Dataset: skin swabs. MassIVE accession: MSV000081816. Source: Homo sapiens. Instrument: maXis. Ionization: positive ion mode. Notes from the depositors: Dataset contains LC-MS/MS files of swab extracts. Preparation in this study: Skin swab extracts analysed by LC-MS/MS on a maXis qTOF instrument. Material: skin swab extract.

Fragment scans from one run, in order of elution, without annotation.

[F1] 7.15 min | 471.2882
'469.461' '22'; '468.434' '33'; '392.349' '13'; '391.343' '100'; '312.294' '15'; '195.127' '23'; '177.117' '15'; '133.087' '14'; '99.117' '13'; '89.057' '20'

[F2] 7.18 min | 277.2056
'257.225' '42'; '215.037' '100'; '163.042' '97'; '95.075' '35'

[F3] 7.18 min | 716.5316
'503.308' '92'; '273.239' '17'; '247.201' '18'; '231.196' '17'; '221.141' '20'; '177.115' '28'; '173.158' '17'; '134.089' '22'; '133.086' '100'; '117.093' '20'

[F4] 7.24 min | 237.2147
'220.213' '16'; '219.211' '100'; '139.111' '6'; '135.116' '12'; '125.130' '9'; '125.096' '7'; '123.122' '12'; '109.101' '23'; '95.085' '11'; '81.079' '6'

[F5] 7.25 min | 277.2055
'218.867' '100'; '183.169' '53'; '166.080' '77'

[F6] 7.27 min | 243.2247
'225.078' '47'; '224.208' '100'; '207.208' '45'; '181.158' '63'; '125.092' '69'; '121.099' '71'; '115.085' '84'; '97.064' '50'; '85.099' '84'

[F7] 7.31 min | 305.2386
'287.241' '11'; '260.242' '19'; '259.241' '100'; '203.178' '5'; '177.166' '9'; '149.132' '9'; '135.115' '9'; '125.130' '6'; '109.101' '5'; '95.085' '6'

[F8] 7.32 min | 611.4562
'608.371' '8'; '415.249' '8'; '306.248' '11'; '305.245' '33'; '287.232' '9'; '260.247' '11'; '259.240' '100'; '201.169' '9'; '133.086' '22'; '117.088' '9'

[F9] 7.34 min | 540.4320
'525.426' '11'; '524.422' '32'; '523.420' '100'; '329.311' '6'; '327.203' '12'; '221.135' '4'; '177.111' '13'; '133.087' '23'; '89.059' '6'

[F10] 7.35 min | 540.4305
'525.425' '10'; '524.420' '22'; '523.420' '100'; '498.357' '4'; '497.361' '5'; '329.305' '6'; '327.200' '11'; '177.112' '16'; '133.085' '24'; '89.060' '5'

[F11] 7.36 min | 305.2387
'303.231' '20'; '287.236' '23'; '260.243' '21'; '259.241' '100'; '189.162' '16'; '181.121' '11'; '149.131' '19'; '135.114' '13'; '123.116' '13'; '95.085' '14'

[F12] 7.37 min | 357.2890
'340.292' '12'; '339.288' '65'; '283.262' '8'; '266.256' '22'; '265.251' '100'; '248.246' '7'; '247.242' '29'; '121.100' '13'; '109.099' '10'; '95.087' '12'

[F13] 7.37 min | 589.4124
'586.419' '50'; '523.357' '49'; '259.242' '66'; '253.104' '58'; '243.236' '60'; '229.217' '51'; '229.128' '100'; '187.103' '54'; '126.135' '47'; '101.070' '51'

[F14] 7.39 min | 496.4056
'480.395' '29'; '479.394' '100'; '435.374' '7'; '391.334' '5'; '329.301' '6'; '285.276' '8'; '283.173' '16'; '177.110' '9'; '140.066' '7'; '133.084' '10'

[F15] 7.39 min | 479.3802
'458.379' '25'; '441.337' '25'; '435.365' '100'; '361.170' '24'; '285.273' '31'; '284.179' '29'; '283.168' '40'; '239.145' '30'; '133.087' '88'; '89.061' '37'

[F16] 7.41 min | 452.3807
'436.376' '21'; '435.371' '100'; '391.342' '29'; '330.319' '11'; '288.184' '6'; '239.150' '9'; '195.122' '11'; '133.087' '12'; '105.087' '6'; '89.058' '12'

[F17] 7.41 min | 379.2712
'377.269' '56'; '337.156' '69'; '317.240' '74'; '315.266' '52'; '267.252' '90'; '259.242' '66'; '253.045' '85'; '205.124' '89'; '162.999' '60'; '79.021' '100'

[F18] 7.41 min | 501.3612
'499.376' '48'; '499.353' '44'; '487.294' '100'; '442.222' '33'; '387.229' '43'; '263.042' '52'; '229.211' '49'; '229.130' '37'; '228.167' '35'; '89.060' '33'

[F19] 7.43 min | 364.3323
'348.320' '28'; '347.379' '5'; '347.314' '100'; '303.283' '5'; '260.248' '4'; '151.096' '40'; '133.084' '8'; '127.147' '5'; '107.067' '6'; '89.060' '8'

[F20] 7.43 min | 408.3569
'392.345' '16'; '391.339' '100'; '348.323' '46'; '347.315' '50'; '327.259' '12'; '285.277' '12'; '235.047' '10'; '195.122' '24'; '133.086' '16'; '131.071' '12'

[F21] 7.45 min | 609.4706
'607.413' '6'; '606.405' '16'; '403.006' '8'; '306.253' '15'; '305.247' '30'; '288.248' '9'; '261.253' '6'; '260.242' '28'; '259.243' '100'; '135.119' '6'

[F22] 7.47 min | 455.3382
'453.318' '53'; '437.336' '100'; '410.355' '61'; '309.222' '34'; '283.246' '32'; '249.184' '52'; '247.181' '36'; '205.167' '43'; '203.179' '80'; '187.147' '43'

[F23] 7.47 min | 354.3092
'332.308' '29'; '331.300' '100'; '313.290' '15'; '307.221' '19'; '274.908' '14'; '236.097' '16'; '213.125' '14'; '131.090' '19'; '113.078' '20'; '99.063' '21'

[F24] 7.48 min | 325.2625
'321.279' '71'; '311.953' '68'; '305.244' '53'; '303.273' '88'; '302.880' '59'; '264.245' '79'; '247.231' '38'; '213.175' '65'; '157.048' '100'; '121.104' '94'

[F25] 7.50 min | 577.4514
'575.413' '15'; '575.367' '8'; '574.404' '13'; '461.264' '7'; '289.240' '9'; '217.177' '7'; '186.112' '7'; '147.111' '10'; '145.152' '8'; '145.121' '100'

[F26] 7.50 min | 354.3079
'333.311' '14'; '332.307' '11'; '331.305' '100'; '314.292' '17'; '313.293' '20'; '228.113' '12'; '145.103' '13'; '127.094' '12'; '117.075' '10'; '111.065' '12'

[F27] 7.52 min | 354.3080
'349.306' '13'; '332.314' '39'; '331.337' '15'; '331.303' '100'; '314.297' '20'; '313.301' '15'; '137.925' '15'; '131.088' '21'; '127.092' '17'; '102.058' '16'

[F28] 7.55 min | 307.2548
'253.078' '14'; '237.155' '44'; '225.186' '72'; '217.194' '69'; '189.159' '62'; '177.128' '100'; '175.132' '22'; '159.115' '42'; '137.135' '86'; '95.086' '58'

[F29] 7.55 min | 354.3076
'352.262' '9'; '332.303' '12'; '331.300' '100'; '314.282' '10'; '304.714' '9'; '156.983' '11'; '154.107' '13'; '137.126' '11'; '111.108' '10'; '109.099' '12'

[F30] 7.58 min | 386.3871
'384.321' '20'; '368.388' '100'; '352.957' '18'; '350.379' '25'; '338.377' '33'; '292.269' '19'; '283.275' '17'; '220.214' '16'; '155.100' '24'; '95.081' '18'
